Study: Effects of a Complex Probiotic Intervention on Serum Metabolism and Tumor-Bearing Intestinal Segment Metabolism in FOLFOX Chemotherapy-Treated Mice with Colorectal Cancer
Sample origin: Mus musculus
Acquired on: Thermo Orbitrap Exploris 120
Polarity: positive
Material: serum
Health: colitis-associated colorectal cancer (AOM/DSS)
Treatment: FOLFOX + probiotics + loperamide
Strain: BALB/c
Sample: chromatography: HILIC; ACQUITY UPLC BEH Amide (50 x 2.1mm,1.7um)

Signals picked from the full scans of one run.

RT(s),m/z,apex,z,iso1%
207,760.793,4.5e5,1,22
207,102.091,4.3e5,-,-
207,990.758,4.2e5,1,25
207,720.775,4.1e5,1,19
207,928.755,4.1e5,1,17
207,592.803,3.4e5,-,-
207,358.893,3.1e5,-,-
207,800.809,3.1e5,-,-
207,548.865,3.1e5,-,-
207,968.778,3.0e5,-,-
207,844.775,2.9e5,-,-
207,696.816,2.9e5,-,-
207,833.785,2.8e5,-,-
207,1012.741,2.8e5,-,-
207,864.785,2.6e5,-,-
207,1136.743,2.5e5,-,-
207,791.793,2.4e5,-,-
207,1158.725,2.4e5,-,-
207,252.928,2.4e5,-,-
207,875.776,2.1e5,-,-
207,764.739,2.1e5,-,-
207,1096.722,2.1e5,-,-
207,125.021,2.0e5,-,-
207,950.739,2.0e5,-,-
207,937.778,1.9e5,-,-
207,853.794,1.7e5,-,-
207,247.140,1.7e5,-,-
207,290.884,1.6e5,-,-
207,645.810,1.6e5,-,-
207,1001.750,1.5e5,-,-
207,926.782,1.5e5,-,-
207,742.757,1.4e5,-,-
207,991.259,1.4e5,2,74
207,904.798,1.4e5,-,-
207,1043.740,1.4e5,-,-
207,1054.729,1.4e5,-,-
207,855.767,1.3e5,-,-
207,727.821,1.3e5,-,-
207,769.812,1.3e5,-,-
207,1056.705,1.3e5,-,-
207,507.863,1.2e5,-,-
207,1127.720,1.1e5,-,-
207,966.798,1.1e5,-,-
207,1134.763,1.1e5,-,-
207,160.133,1.0e5,-,-
207,820.815,1.0e5,-,-
207,1180.703,9.8e4,-,-
207,332.895,9.7e4,-,-
207,1021.756,9.7e4,-,-
207,834.284,8.9e4,-,-
207,305.157,8.1e4,-,-
208,118.061,3.9e5,-,-
208,359.888,3.6e5,-,-
208,1052.759,3.2e5,-,-
208,425.859,2.8e5,-,-
208,1074.742,2.7e5,-,-
208,959.759,2.1e5,-,-
208,811.799,1.8e5,-,-
208,465.852,1.4e5,-,-
208,865.285,1.2e5,-,-
208,970.748,1.0e5,-,-
208,509.843,8.6e4,-,-
208,398.886,8.6e4,-,-
208,396.848,8.2e4,-,-
208,342.191,3.7e5,-,-
208,203.139,2.0e5,-,-
208,250.892,1.3e5,-,-
208,217.105,1.2e5,-,-
208,531.824,1.1e5,-,-
208,338.342,6.9e4,-,-
208,438.859,6.4e4,-,-
209,198.124,1.2e5,-,-
210,344.207,3.7e5,1,20
210,76.076,3.3e5,-,-
210,125.082,2.0e5,-,-
210,170.033,9.5e4,-,-
210,117.079,6.0e4,-,-
210,173.078,5.6e4,-,-
210,99.055,1.7e6,1,5
210,330.191,1.7e6,1,16
210,130.098,1.3e6,1,5
210,288.075,1.3e6,-,-
210,310.057,8.1e5,-,-
210,255.098,6.7e5,-,-
210,332.039,5.3e5,-,-
210,70.065,4.1e5,-,-
210,123.055,3.6e5,-,-
210,270.064,3.4e5,-,-
210,204.123,3.2e5,1,8
210,85.132,2.8e5,-,-
210,126.022,9.6e4,-,-
210,153.063,9.4e4,-,-
210,188.128,8.6e4,-,-
210,204.134,6.8e4,-,-
210,203.053,6.6e4,-,-
211,111.055,4.3e5,-,-
211,75.055,1.1e5,-,-
211,190.098,6.9e4,-,-
211,158.165,6.6e4,-,-
212,129.066,2.6e6,1,6
212,175.108,4.8e5,-,-
212,197.090,2.1e5,-,-
212,199.119,1.8e5,-,-
212,261.145,1.4e5,-,-
212,71.060,1.3e5,-,-
212,85.076,8.5e4,-,-
212,128.082,7.7e4,-,-
212,134.081,6.8e4,-,-
212,259.092,5.3e4,-,-
213,332.207,5.4e5,-,-
213,340.175,1.2e5,-,-
213,145.109,9.9e4,-,-
213,386.217,9.3e4,-,-
213,168.113,6.0e4,-,-
214,367.144,6.7e5,1,17
214,278.076,2.6e5,-,-
214,127.098,1.9e5,-,-
214,156.102,1.8e5,-,-
214,132.066,1.5e5,-,-
214,158.013,1.5e5,-,-
214,246.080,1.5e5,-,-
214,143.082,1.0e5,-,-
214,246.134,8.0e4,-,-
214,124.087,5.3e4,-,-
214,256.094,9.6e5,1,10
214,144.982,4.8e5,-,-
214,190.144,3.7e5,-,-
214,281.150,3.7e5,-,-
214,406.132,2.1e5,-,-
214,197.103,1.2e5,-,-
214,143.118,7.3e4,-,-
214,202.180,6.9e4,-,-
215,173.103,1.9e5,-,-
215,81.045,1.1e5,-,-
215,160.097,1.1e5,-,-
215,266.173,9.9e4,-,-
215,87.055,9.5e4,-,-
215,114.077,9.2e4,-,-
215,173.071,8.6e4,-,-
215,108.056,8.4e4,-,-
215,100.112,7.4e4,-,-
215,153.088,7.1e4,-,-
215,165.066,6.6e4,-,-
215,164.029,5.7e4,-,-
215,103.050,5.6e4,-,-
216,117.066,8.9e5,1,8
216,279.051,7.2e5,-,-
216,122.076,5.8e5,-,-
216,160.108,4.5e5,-,-
216,204.003,3.6e5,-,-
216,88.022,2.4e5,-,-
216,146.981,2.4e5,-,-
216,170.025,2.2e5,-,-
216,121.079,1.9e5,-,-
216,250.178,1.9e5,-,-
216,120.011,1.7e5,-,-
216,429.210,1.1e5,-,-
216,129.102,1.1e5,-,-
216,194.102,1.1e5,-,-
216,99.092,1.0e5,-,-
216,74.006,9.8e4,-,-
216,215.139,9.4e4,-,-
216,185.999,8.0e4,-,-
216,239.089,6.6e4,-,-
216,142.035,6.1e4,-,-
217,217.130,2.9e6,1,8
217,112.087,2.0e6,1,6
217,276.126,2.8e5,-,-
217,95.060,2.3e5,-,-
217,214.112,2.3e5,-,-
217,102.066,1.4e5,-,-
217,358.186,1.3e5,-,-
217,179.118,1.1e5,-,-
217,197.140,1.1e5,-,-
217,155.045,9.3e4,-,-
217,188.176,9.1e4,-,-
217,261.156,6.7e4,-,-
217,168.077,6.3e4,-,-
217,170.129,5.4e4,-,-
217,141.066,5.3e4,-,-
218,330.191,2.9e6,1,18
218,93.082,2.8e6,-,-
218,92.098,2.3e6,-,-
218,104.071,9.4e5,-,-
218,87.044,2.6e5,-,-
218,86.060,2.3e5,-,-
218,181.029,2.0e5,-,-
218,188.082,1.2e5,-,-
218,143.093,7.0e4,-,-
218,279.093,6.7e4,-,-
218,202.071,5.5e4,-,-
218,84.044,1.0e6,-,-
218,203.114,6.8e5,-,-
218,659.336,5.6e5,-,-
218,216.134,1.6e5,-,-
218,140.118,1.2e5,-,-
218,209.128,9.8e4,-,-
218,157.061,9.3e4,-,-
219,241.155,2.3e6,1,13
219,244.075,2.0e6,-,-
219,261.102,1.2e6,-,-
219,220.106,1.1e6,-,-
219,174.087,9.1e5,1,8
219,299.057,7.2e5,-,-
219,236.080,3.5e5,-,-
219,231.170,3.2e5,-,-
219,314.160,2.1e5,-,-
219,434.189,2.0e5,-,-
219,318.987,1.5e5,-,-
219,98.071,1.3e5,-,-
219,131.082,7.8e4,-,-
219,76.039,7.2e4,-,-
219,400.990,6.5e4,-,-
219,145.097,6.1e4,-,-
219,226.180,6.0e4,-,-
219,138.077,6.0e4,-,-
219,403.964,5.9e4,-,-
219,358.979,5.8e4,-,-
219,294.050,5.7e4,-,-
219,231.109,5.4e4,-,-
220,120.066,1.2e6,-,-
220,140.002,4.0e5,-,-
220,166.053,3.8e5,-,-
220,157.083,2.2e5,-,-
220,132.113,1.5e5,-,-
220,139.062,1.2e5,-,-
220,276.196,1.2e5,-,-
220,379.008,1.1e5,-,-
220,166.086,9.1e4,-,-
220,192.098,8.0e4,-,-
220,91.050,7.2e4,-,-
220,85.027,6.4e4,-,-
220,257.161,6.2e4,-,-
220,171.076,5.7e4,-,-
220,213.065,5.7e4,-,-
220,102.128,5.5e4,-,-
220,252.157,5.3e4,-,-
221,122.081,1.8e5,-,-
221,203.150,1.1e5,-,-
221,295.025,9.7e4,-,-
221,137.107,8.5e4,-,-
221,110.071,6.8e4,-,-
221,171.113,6.4e4,-,-
221,163.050,5.4e4,-,-
221,110.060,5.3e4,-,-
222,176.128,2.0e6,-,-
222,262.128,5.5e5,-,-
222,297.144,1.9e5,-,-
222,213.022,1.7e5,-,-
222,141.077,1.3e5,-,-
222,188.035,1.2e5,-,-
222,96.056,9.4e4,-,-
222,281.048,9.3e4,-,-
222,186.149,8.1e4,-,-
222,159.088,7.0e4,-,-
222,462.181,5.5e4,-,-
222,84.044,3.1e6,1,5
222,175.119,2.1e6,1,6
222,191.040,1.9e6,1,6
222,360.202,1.6e6,1,20
222,185.032,1.1e6,1,5
222,101.071,7.9e5,-,-
222,151.048,5.9e5,-,-
222,156.077,5.9e5,-,-
222,359.092,5.8e5,-,-
222,152.032,5.2e5,-,-
222,359.124,4.2e5,-,-
222,148.074,2.9e5,-,-
222,253.015,2.5e5,-,-
222,133.097,2.0e5,-,-
222,430.162,2.0e5,-,-
222,174.149,1.6e5,-,-
222,228.196,1.4e5,-,-
222,182.081,1.3e5,-,-
222,375.098,1.2e5,-,-
222,288.087,1.1e5,-,-
222,273.043,1.1e5,-,-
222,213.123,1.1e5,-,-
222,172.133,1.1e5,-,-
222,152.071,1.0e5,-,-
222,259.140,1.0e5,-,-
222,167.022,9.3e4,-,-
222,195.123,9.0e4,-,-
222,89.071,7.9e4,-,-
222,151.062,7.5e4,-,-
222,136.062,7.0e4,-,-
222,276.018,7.0e4,-,-
222,139.123,6.5e4,-,-
222,120.081,6.1e4,-,-
222,226.211,5.8e4,-,-
222,388.254,5.4e4,-,-
222,246.109,5.3e4,-,-
223,104.107,1.1e6,-,-
223,214.107,3.3e5,-,-
223,527.143,3.0e5,-,-
223,229.118,1.4e5,-,-
223,190.119,1.3e5,-,-
223,381.073,1.3e5,-,-
223,444.069,1.2e5,-,-
223,612.120,1.1e5,-,-
223,125.071,1.0e5,-,-
223,131.047,7.5e4,-,-
224,118.086,1.2e6,-,-
224,132.102,6.3e5,-,-
224,464.117,4.6e5,-,-
224,492.669,5.5e5,-,-
224,161.130,3.6e5,-,-
224,101.060,3.3e5,-,-
224,616.194,2.9e5,-,-
224,684.203,2.2e5,-,-
224,570.458,1.5e5,-,-
224,70.023,1.5e5,-,-
224,611.186,1.2e5,-,-
224,205.086,1.0e5,-,-
224,658.510,9.3e4,-,-
225,336.088,3.0e6,1,14
225,483.187,2.3e6,1,17
225,622.173,2.3e6,1,20
225,88.256,2.2e6,-,-
225,404.131,2.2e6,1,18
225,125.000,2.0e6,-,-
225,386.120,1.9e6,1,11
225,521.182,1.9e6,-,-
225,530.187,1.8e6,-,-
225,384.066,1.7e6,-,-
225,621.220,1.3e6,-,-
225,283.110,1.3e6,-,-
225,501.197,1.2e6,-,-
225,579.683,1.1e6,2,41
225,261.605,1.0e6,-,-
225,240.099,8.9e5,-,-
225,619.195,6.5e5,-,-
225,124.997,6.0e5,-,-
225,559.178,5.4e5,-,-
225,408.644,5.2e5,-,-
225,627.172,5.2e5,-,-
225,71.072,5.1e5,-,-
225,383.070,4.9e5,-,-
225,98.985,4.9e5,-,-
225,385.124,4.9e5,-,-
225,86.095,4.1e5,-,-
225,344.074,4.0e5,-,-
225,368.109,3.9e5,-,-
225,86.097,3.6e5,-,-
225,90.034,3.4e5,-,-
225,166.063,3.1e5,-,-
225,98.982,3.0e5,-,-
225,198.974,2.8e5,-,-
225,71.073,2.2e5,-,-
225,130.054,2.2e5,-,-
225,506.279,1.3e5,-,-
225,121.069,8.2e4,-,-
226,521.143,1.8e6,1,16
226,539.155,1.3e6,-,-
226,189.123,7.8e5,-,-
226,426.113,7.3e5,-,-
226,403.134,6.1e5,-,-
226,420.100,4.6e5,-,-
226,673.221,3.9e5,-,-
226,691.230,3.2e5,-,-
226,167.010,3.2e5,-,-
226,440.061,3.2e5,-,-
226,225.100,3.1e5,-,-
226,533.122,2.9e5,-,-
226,414.186,2.0e5,-,-
226,227.081,1.6e5,-,-
226,236.993,1.5e5,-,-
226,421.132,1.5e5,-,-
226,614.484,1.4e5,-,-
226,247.128,1.1e5,-,-
226,92.037,9.9e4,-,-
226,526.432,9.8e4,-,-
227,266.076,1.2e6,-,-
227,473.143,1.0e6,-,-
227,491.153,7.9e5,-,-
227,188.992,7.0e5,-,-
227,282.050,6.3e5,-,-
227,590.146,5.2e5,-,-
227,432.222,4.6e5,-,-
227,365.070,3.8e5,-,-
227,400.196,2.9e5,-,-
227,360.125,2.8e5,-,-
227,434.128,1.8e5,-,-
227,416.117,6.6e5,-,-
227,286.151,3.4e5,-,-
227,359.092,2.8e5,-,-
227,190.119,1.3e5,-,-
227,527.145,1.0e5,-,-
227,81.045,9.9e4,-,-
227,213.023,6.7e4,-,-
228,302.160,2.4e6,-,-
228,191.040,1.1e6,-,-
228,225.207,4.7e5,1,13
228,189.160,3.3e5,1,10
228,175.108,2.6e5,-,-
228,147.083,1.9e5,-,-
228,147.069,1.7e5,-,-
228,184.980,1.4e5,-,-
228,116.082,1.3e5,-,-
228,276.196,1.1e5,-,-
